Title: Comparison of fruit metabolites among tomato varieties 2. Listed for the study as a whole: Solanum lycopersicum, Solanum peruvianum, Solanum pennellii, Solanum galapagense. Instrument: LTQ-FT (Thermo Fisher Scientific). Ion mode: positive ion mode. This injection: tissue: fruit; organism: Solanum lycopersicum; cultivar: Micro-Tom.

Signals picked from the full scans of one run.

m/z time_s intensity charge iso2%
143.118 1772 1.0e4 - -
1119.690 1772 3.7e3 - -
235.182 1774 2.9e4 - -
540.604 1774 1.7e4 - -
382.029 1774 1.4e4 - -
611.274 1774 4.7e3 - -
303.086 1776 4.1e4 - -
810.951 1776 5.9e3 - -
810.880 1778 1.1e4 - -
360.079 1780 1.7e4 - -
266.233 1781 2.7e4 - -
951.326 1781 1.7e4 1 -
720.081 1781 1.2e4 - -
1125.682 1783 9.9e3 - -
271.188 1783 6.3e3 - -
609.310 1783 4.2e3 - -
1118.687 1785 8.3e3 1 -
143.060 1785 7.8e3 - -
469.347 1785 6.3e3 - -
541.616 1789 1.1e4 - -
1102.665 1789 6.0e3 - -
236.185 1792 4.8e4 - -
236.114 1792 7.1e3 - -
235.182 1794 3.0e4 - -
783.555 1794 8.0e3 - -
550.314 1796 3.1e4 - -
249.206 1796 2.7e4 - -
812.419 1796 9.4e3 - -
612.208 1796 8.7e3 - -
380.042 1796 5.9e3 - -
376.049 1796 4.3e3 - -
266.233 1798 3.0e4 - -
810.449 1798 5.0e3 - -
1120.730 1800 1.3e4 - -
382.029 1802 1.1e4 - -
756.554 1804 6.8e3 - -
215.848 1807 7.2e3 - -
1146.756 1807 4.9e3 - -
536.335 1809 2.4e4 - -
470.357 1809 9.6e3 - -
540.621 1809 6.0e3 - -
540.604 1811 1.6e4 - -
539.616 1811 8.5e3 - -
786.602 1811 8.2e3 - -
143.060 1811 8.1e3 - -
378.044 1813 9.3e3 - -
294.264 1813 7.7e3 - -
810.876 1813 7.4e3 2 -
142.098 1815 4.4e4 - -
235.183 1815 3.0e4 - -
378.039 1815 2.9e4 - -
249.206 1815 2.6e4 - -
381.035 1815 2.3e4 - -
609.240 1815 6.3e3 - -
195.088 1815 5.5e3 - -
309.998 1817 1.7e4 - -
235.174 1817 4.5e3 - -
1118.723 1819 3.7e4 - -
811.436 1819 5.0e3 - -
782.586 1821 7.9e3 - -
540.955 1821 5.4e3 - -
142.099 1821 3.2e3 - -
198.185 1825 1.5e4 - -
377.042 1826 6.1e4 - -
142.097 1828 4.5e4 - -
249.206 1828 2.6e4 - -
224.186 1828 1.4e4 - -
1123.640 1828 7.4e3 - -
810.948 1828 5.9e3 - -
143.118 1833 1.1e4 - -
539.619 1833 8.9e3 - -
819.415 1833 5.4e3 - -
236.184 1835 5.0e4 - -
271.188 1837 8.1e3 - -
1101.731 1837 5.0e3 - -
207.159 1839 1.2e4 - -
316.285 1843 2.9e4 - -
540.939 1843 1.4e4 - -
377.037 1843 5.4e3 - -
377.041 1845 6.5e4 - -
381.036 1845 2.2e4 - -
810.432 1845 1.3e4 - -
230.248 1847 6.7e4 - -
541.616 1847 7.4e3 - -
142.097 1849 4.0e4 - -
235.183 1849 3.0e4 - -
343.296 1851 3.2e4 - -
1125.684 1851 7.4e3 - -
579.269 1853 5.2e3 - -
309.998 1855 1.6e4 - -
756.553 1855 6.7e3 - -
811.378 1855 6.0e3 - -
534.319 1857 3.3e4 - -
239.212 1857 1.2e4 - -
376.107 1857 4.8e3 - -
142.098 1859 3.8e4 - -
236.184 1861 5.6e4 - -
540.604 1861 1.6e4 - -
1118.686 1861 8.5e3 - -
235.174 1861 4.1e3 - -
379.040 1863 6.4e4 - -
1102.666 1863 7.3e3 - -
236.178 1865 5.0e3 - -
266.233 1868 3.6e4 - -
378.041 1868 2.7e4 - -
609.310 1868 4.4e3 - -
415.198 1870 6.5e3 - -
810.949 1870 4.4e3 - -
376.049 1870 3.8e3 - -
142.098 1872 4.1e4 - -
195.088 1872 5.7e3 - -
810.900 1874 3.2e4 - -
381.035 1874 2.4e4 - -
769.401 1874 1.7e4 - -
469.347 1874 8.3e3 - -
1123.642 1874 5.6e3 - -
782.601 1874 4.3e3 - -
207.159 1876 7.6e3 - -
469.354 1878 3.7e4 - -
810.376 1878 1.3e4 - -
271.188 1878 6.0e3 - -
540.955 1883 6.1e3 - -
236.184 1885 5.6e4 - -
207.159 1885 8.1e3 - -
142.098 1885 4.9e3 - -
377.041 1887 6.0e4 - -
534.320 1887 1.7e4 - -
143.118 1887 8.7e3 - -
380.041 1887 6.1e3 - -
811.437 1887 4.4e3 - -
319.299 1889 1.8e4 - -
1495.792 1889 8.9e3 - -
1125.685 1889 7.4e3 - -
236.184 1890 5.0e4 - -
318.305 1890 2.5e4 - -
239.212 1890 1.4e4 - -
207.159 1892 1.0e4 - -
377.041 1898 6.6e4 - -
540.604 1900 1.6e4 3 -
308.001 1900 1.5e4 - -
1102.665 1902 6.8e3 - -
143.060 1905 6.4e3 - -
810.949 1905 6.2e3 - -
541.613 1905 5.8e3 - -
309.998 1907 1.6e4 - -
237.187 1909 5.7e3 - -
249.206 1911 2.8e4 - -
812.419 1911 9.3e3 - -
379.039 1914 6.0e4 - -
142.098 1914 4.2e4 - -
469.354 1914 3.1e4 - -
541.281 1914 2.9e4 - -
308.001 1914 1.3e4 - -
378.041 1918 2.9e4 - -
143.118 1918 9.6e3 - -
378.045 1918 6.2e3 - -
249.206 1923 2.7e4 - -
1123.642 1923 6.0e3 - -
540.604 1925 1.8e4 - -
540.955 1925 6.5e3 - -
785.579 1925 6.1e3 - -
377.042 1927 5.7e4 - -
325.321 1927 2.6e4 - -
379.039 1929 6.1e4 - -
541.281 1929 2.7e4 - -
760.568 1929 4.3e3 - -
377.041 1931 6.7e4 - -
541.615 1931 1.2e4 - -
786.581 1931 4.7e3 - -
551.352 1933 8.3e3 - -
308.001 1935 1.7e4 - -
376.050 1935 4.5e3 - -
378.040 1938 2.9e4 - -
715.555 1938 4.3e3 - -
377.043 1940 4.9e4 - -
540.939 1940 1.4e4 - -
610.295 1940 9.1e3 - -
1141.659 1940 7.1e3 - -
379.039 1944 6.5e4 - -
142.098 1944 3.9e4 - -
714.551 1944 1.5e4 - -
324.207 1944 7.5e3 - -
381.036 1946 2.3e4 - -
810.379 1946 1.3e4 - -
311.995 1946 5.0e3 - -
1101.628 1946 4.4e3 - -
469.347 1951 8.9e3 - -
540.955 1951 5.6e3 - -
236.184 1953 5.7e4 - -
541.616 1953 9.9e3 - -
1120.730 1953 9.2e3 - -
1102.663 1955 8.2e3 - -
1139.610 1955 6.0e3 - -
780.537 1955 5.9e3 - -
540.621 1957 8.8e3 - -
143.060 1957 5.3e3 - -
381.035 1959 1.8e4 - -
142.098 1961 3.4e4 - -
609.241 1961 5.5e3 - -
625.277 1961 5.4e3 - -
379.038 1963 6.2e4 - -
266.233 1963 2.8e4 - -
814.560 1963 6.3e3 - -
810.342 1963 4.2e3 - -
377.042 1965 6.7e4 - -
610.295 1965 1.0e4 - -
142.098 1968 3.2e4 - -
228.196 1968 2.9e4 - -
195.088 1968 5.9e3 - -
811.437 1968 5.2e3 - -
143.118 1970 1.1e4 - -
1119.692 1970 6.4e3 - -
378.020 1970 5.4e3 - -
378.039 1972 3.0e4 - -
381.036 1972 1.9e4 - -
379.039 1974 6.5e4 - -
228.196 1974 5.7e4 - -
235.183 1974 3.3e4 - -
308.001 1974 1.5e4 - -
810.447 1974 7.6e3 - -
228.196 1978 6.5e4 1 -
382.029 1978 1.8e4 - -
250.209 1978 3.8e3 - -
351.337 1980 2.3e4 - -
239.212 1980 1.2e4 - -
266.233 1982 2.8e4 - -
551.352 1982 1.1e4 - -
541.616 1982 1.0e4 - -
784.556 1982 5.4e3 - -
377.042 1984 6.7e4 - -
142.098 1984 3.5e4 - -
540.938 1984 1.0e4 - -
376.024 1984 3.9e3 - -
249.206 1986 2.8e4 - -
224.186 1986 1.3e4 - -
470.357 1986 1.2e4 - -
785.578 1986 7.7e3 - -
610.212 1988 6.8e3 - -
579.270 1988 4.4e3 - -
1123.641 1990 6.0e3 - -
239.212 1992 9.0e3 - -
1141.655 1994 8.5e3 - -
612.289 1994 3.9e3 - -
1118.689 1998 8.4e3 - -
1102.661 1998 5.8e3 - -
541.292 1998 4.9e3 - -
540.938 2000 1.5e4 - -
1495.780 2000 8.3e3 - -
236.184 2002 5.7e4 - -
378.039 2002 3.0e4 - -
142.098 2002 2.3e4 - -
143.060 2002 1.1e4 - -
540.621 2004 7.6e3 - -
609.310 2004 5.0e3 - -
810.881 2006 1.1e4 2 -
814.562 2006 6.2e3 - -
380.042 2006 4.5e3 - -
249.206 2008 4.2e4 1 -
142.098 2008 3.6e4 - -
302.305 2008 3.2e4 - -
541.282 2008 2.9e4 - -
382.029 2008 1.2e4 - -
415.198 2008 6.8e3 - -
786.583 2008 6.0e3 - -
309.998 2010 1.7e4 - -
810.449 2010 4.9e3 - -
377.042 2012 6.3e4 - -
782.586 2014 1.4e4 - -
381.036 2016 2.1e4 - -
551.352 2018 8.9e3 - -
195.088 2018 3.4e3 - -
785.580 2021 9.8e3 - -
609.240 2021 5.1e3 - -
236.184 2023 6.0e4 - -
143.118 2023 1.2e4 - -
380.042 2023 6.9e3 - -
610.273 2027 3.0e4 - -
309.998 2027 1.3e4 - -
610.303 2027 5.3e3 - -
612.290 2027 5.2e3 - -
379.039 2029 6.5e4 - -
1119.727 2029 2.4e4 1 -
1101.662 2029 9.2e3 - -
551.854 2029 7.8e3 - -
540.622 2031 8.9e3 - -
266.233 2033 6.7e4 - -
381.036 2033 1.9e4 - -
546.279 2035 1.3e4 - -
780.538 2035 9.8e3 - -
294.264 2038 2.2e4 - -
271.188 2040 4.5e4 - -
377.046 2040 7.3e3 - -
380.042 2040 6.6e3 - -
327.336 2042 4.8e4 1 -
387.179 2042 4.7e4 - -
287.162 2042 2.0e4 - -
224.186 2042 9.6e3 - -
249.200 2042 4.9e3 - -
713.511 2045 3.5e4 1 -
280.248 2045 3.2e4 - -
790.381 2045 2.4e4 - -
336.275 2045 1.1e4 - -
271.188 2047 6.8e4 1 -
404.207 2047 5.2e4 - -
266.230 2047 4.3e4 - -
762.212 2047 3.8e4 - -
995.456 2047 3.1e4 1 -
764.210 2047 2.9e4 1 -
811.309 2047 1.4e4 - -
404.202 2047 9.5e3 - -
280.245 2047 4.1e3 - -
377.042 2048 5.0e4 - -
294.264 2050 4.7e4 1 -
280.248 2050 3.2e4 - -
287.162 2050 2.2e4 - -
1102.741 2050 4.0e3 - -
271.188 2051 6.7e4 1 -
814.560 2051 9.6e3 - -
324.207 2051 7.1e3 - -
343.266 2051 7.1e3 - -
250.209 2053 4.3e4 - -
266.236 2053 8.2e3 - -
782.601 2055 9.6e3 - -
379.043 2055 5.8e3 - -
235.183 2057 1.1e4 - -
812.422 2057 9.2e3 - -
1081.537 2059 3.1e4 - -
308.001 2061 1.8e4 - -
378.046 2061 9.1e3 - -
609.299 2062 1.4e4 - -
756.554 2064 1.4e4 - -
253.078 2068 2.4e4 - -
540.939 2068 2.2e4 - -
253.093 2068 1.1e4 - -
506.161 2069 6.5e4 - -
1102.699 2069 4.3e4 1 -
505.177 2069 2.0e4 - -
610.212 2069 1.2e4 - -
309.998 2071 1.9e4 - -
810.872 2071 8.8e3 - -
249.206 2074 5.6e4 - -
377.041 2078 6.3e4 - -
476.278 2084 2.5e4 - -
280.248 2084 8.8e3 - -
814.561 2084 7.2e3 - -
377.042 2086 6.4e4 - -
541.615 2086 9.0e3 - -
224.186 2088 1.0e4 - -
470.358 2088 9.1e3 - -
812.422 2088 9.0e3 - -
611.276 2088 5.4e3 - -
541.282 2090 3.2e4 - -
382.030 2092 1.4e4 - -
545.944 2092 1.4e4 - -
198.185 2092 8.8e3 - -
309.998 2094 1.6e4 - -
353.353 2094 1.5e4 - -
142.098 2098 2.5e4 - -
239.212 2098 1.2e4 - -
266.233 2103 5.4e4 - -
468.263 2103 2.1e4 - -
1101.662 2103 8.5e3 1 -
142.098 2105 2.8e4 - -
662.368 2105 9.5e3 - -
810.436 2107 1.4e4 - -
780.538 2107 1.4e4 - -
198.185 2109 1.1e4 - -
762.592 2109 9.7e3 - -
1119.692 2109 6.0e3 - -
757.559 2111 7.2e3 - -
311.995 2111 6.1e3 - -
380.042 2111 5.7e3 - -
376.021 2111 3.8e3 - -
271.188 2113 1.1e4 - -
781.539 2113 4.0e3 - -
810.399 2115 3.0e4 - -
810.885 2115 9.7e3 - -
611.277 2115 5.2e3 - -
249.206 2117 5.0e4 - -
142.098 2117 2.8e4 - -
540.604 2117 1.9e4 - -
551.854 2117 7.0e3 - -
609.310 2117 5.8e3 - -
379.039 2119 6.2e4 - -
541.616 2119 1.1e4 - -
540.621 2119 8.3e3 - -
610.304 2119 4.8e3 - -
143.118 2121 1.1e4 - -
612.208 2121 5.3e3 - -
236.184 2123 6.0e4 - -
811.384 2123 7.4e3 - -
811.439 2123 4.7e3 - -
267.236 2130 8.1e3 - -
730.540 2130 6.7e3 - -
294.264 2132 8.2e3 - -
780.575 2132 5.0e3 - -
607.349 2134 1.2e4 - -
224.186 2134 8.5e3 - -
783.606 2134 7.0e3 - -
198.185 2136 9.3e3 - -
